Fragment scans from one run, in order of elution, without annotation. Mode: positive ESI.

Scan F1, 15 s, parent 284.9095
| m/z | rel. int. |
|---|---|
| 80.948 | 25 |
| 82.945 | 9 |
| 85.029 | 4 |
| 90.977 | 3 |
| 96.922 | 3 |
| 148.964 | 5 |
| 160.034 | 4 |
| 163.975 | 7 |
| 165.990 | 4 |
| 166.963 | 4 |
| 169.985 | 100 |
| 191.076 | 7 |
| 226.045 | 36 |
| 227.048 | 4 |

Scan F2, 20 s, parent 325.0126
| m/z | rel. int. |
|---|---|
| 50.939 | 4 |
| 53.027 | 4 |
| 67.046 | 6 |
| 76.959 | 4 |
| 80.948 | 78 |
| 82.945 | 15 |
| 86.097 | 10 |
| 102.120 | 5 |
| 111.034 | 5 |
| 135.003 | 100 |
| 174.013 | 81 |
| 179.079 | 6 |
| 197.089 | 8 |
| 223.989 | 5 |
| 229.072 | 5 |
| 234.981 | 20 |
| 280.118 | 7 |

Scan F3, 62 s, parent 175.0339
| m/z | rel. int. |
|---|---|
| 55.935 | 12 |
| 70.958 | 4 |
| 88.969 | 17 |
| 90.948 | 9 |
| 92.901 | 6 |
| 97.008 | 17 |
| 106.992 | 48 |
| 107.950 | 13 |
| 125.002 | 100 |
| 125.961 | 10 |
| 126.956 | 5 |
| 128.951 | 63 |
| 133.927 | 7 |
| 135.945 | 26 |
| 146.961 | 28 |
| 148.018 | 8 |
| 151.937 | 7 |
| 153.956 | 12 |
| 158.003 | 35 |
| 158.961 | 10 |
| 166.029 | 6 |
| 175.034 | 24 |

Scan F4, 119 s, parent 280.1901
| m/z | rel. int. |
|---|---|
| 58.066 | 100 |
| 82.945 | 7 |
| 164.921 | 3 |
| 280.190 | 12 |

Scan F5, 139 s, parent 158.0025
| m/z | rel. int. |
|---|---|
| 55.935 | 42 |
| 72.081 | 13 |
| 72.938 | 13 |
| 78.997 | 16 |
| 88.969 | 10 |
| 90.948 | 19 |
| 90.977 | 18 |
| 97.008 | 45 |
| 98.097 | 9 |
| 106.992 | 92 |
| 107.951 | 14 |
| 111.968 | 6 |
| 113.964 | 83 |
| 114.972 | 6 |
| 125.002 | 100 |
| 125.961 | 10 |
| 128.951 | 59 |
| 131.974 | 30 |
| 135.945 | 26 |
| 141.958 | 5 |
| 146.961 | 25 |
| 153.956 | 7 |

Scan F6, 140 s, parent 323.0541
| m/z | rel. int. |
|---|---|
| 54.933 | 5 |
| 80.948 | 14 |
| 206.028 | 6 |
| 277.335 | 6 |
| 312.316 | 6 |
| 323.054 | 100 |

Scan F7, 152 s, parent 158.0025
| m/z | rel. int. |
|---|---|
| 55.935 | 40 |
| 70.066 | 7 |
| 72.081 | 20 |
| 72.938 | 14 |
| 78.998 | 16 |
| 88.969 | 13 |
| 90.948 | 15 |
| 90.977 | 26 |
| 97.008 | 58 |
| 98.097 | 8 |
| 106.992 | 97 |
| 107.951 | 14 |
| 111.968 | 7 |
| 113.964 | 83 |
| 125.002 | 100 |
| 125.961 | 6 |
| 128.951 | 58 |
| 131.974 | 29 |
| 135.945 | 25 |
| 141.958 | 6 |
| 146.961 | 17 |
| 153.956 | 8 |

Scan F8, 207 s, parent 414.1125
| m/z | rel. int. |
|---|---|
| 54.900 | 3 |
| 80.948 | 18 |
| 82.945 | 3 |
| 90.977 | 19 |
| 104.993 | 4 |
| 116.024 | 3 |
| 116.992 | 7 |
| 194.117 | 22 |
| 220.934 | 9 |
| 221.003 | 12 |
| 238.081 | 100 |
| 239.084 | 15 |
| 253.946 | 5 |
| 288.921 | 5 |

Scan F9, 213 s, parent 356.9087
| m/z | rel. int. |
|---|---|
| 56.985 | 3 |
| 80.948 | 8 |
| 82.945 | 5 |
| 83.033 | 5 |
| 90.977 | 100 |
| 99.985 | 5 |
| 128.044 | 5 |
| 163.819 | 5 |
| 220.934 | 52 |
| 288.921 | 20 |
| 290.788 | 5 |
| 316.987 | 5 |
| 317.006 | 5 |

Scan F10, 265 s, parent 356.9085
| m/z | rel. int. |
|---|---|
| 80.948 | 10 |
| 82.945 | 10 |
| 85.987 | 4 |
| 90.977 | 100 |
| 91.887 | 6 |
| 96.922 | 5 |
| 140.003 | 4 |
| 162.833 | 5 |
| 198.852 | 4 |
| 220.934 | 68 |
| 288.922 | 25 |
| 333.800 | 5 |

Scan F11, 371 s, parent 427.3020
| m/z | rel. int. |
|---|---|
| 64.978 | 3 |
| 80.948 | 9 |
| 82.945 | 5 |
| 90.977 | 25 |
| 96.922 | 3 |
| 128.954 | 3 |
| 147.058 | 3 |
| 152.934 | 3 |
| 169.175 | 3 |
| 172.926 | 3 |
| 275.342 | 3 |
| 337.674 | 3 |
| 427.302 | 100 |

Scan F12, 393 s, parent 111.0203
| m/z | rel. int. |
|---|---|
| 69.045 | 5 |
| 70.029 | 4 |
| 70.066 | 9 |
| 72.938 | 3 |
| 77.999 | 9 |
| 83.061 | 5 |
| 87.004 | 100 |
| 88.005 | 61 |
| 89.002 | 41 |
| 91.888 | 4 |
| 96.010 | 16 |
| 97.010 | 41 |
| 98.008 | 24 |

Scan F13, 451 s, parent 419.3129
| m/z | rel. int. |
|---|---|
| 57.071 | 31 |
| 71.086 | 47 |
| 71.943 | 5 |
| 85.102 | 40 |
| 85.983 | 5 |
| 91.887 | 7 |
| 149.023 | 100 |
| 150.027 | 7 |
| 167.034 | 5 |
| 186.088 | 7 |
| 267.154 | 7 |
| 277.988 | 7 |

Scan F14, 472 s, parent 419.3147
| m/z | rel. int. |
|---|---|
| 57.071 | 29 |
| 71.086 | 61 |
| 72.089 | 3 |
| 85.102 | 33 |
| 149.023 | 100 |
| 150.026 | 11 |

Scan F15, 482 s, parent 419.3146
| m/z | rel. int. |
|---|---|
| 57.071 | 35 |
| 71.086 | 63 |
| 72.089 | 4 |
| 85.102 | 36 |
| 149.023 | 100 |
| 150.026 | 6 |

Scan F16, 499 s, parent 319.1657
| m/z | rel. int. |
|---|---|
| 90.977 | 17 |
| 182.894 | 2 |
| 184.889 | 76 |
| 252.876 | 9 |
| 319.166 | 100 |

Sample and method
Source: Homo sapiens
Instrument: Q Exactive
Sample: material: blood plasma
Project: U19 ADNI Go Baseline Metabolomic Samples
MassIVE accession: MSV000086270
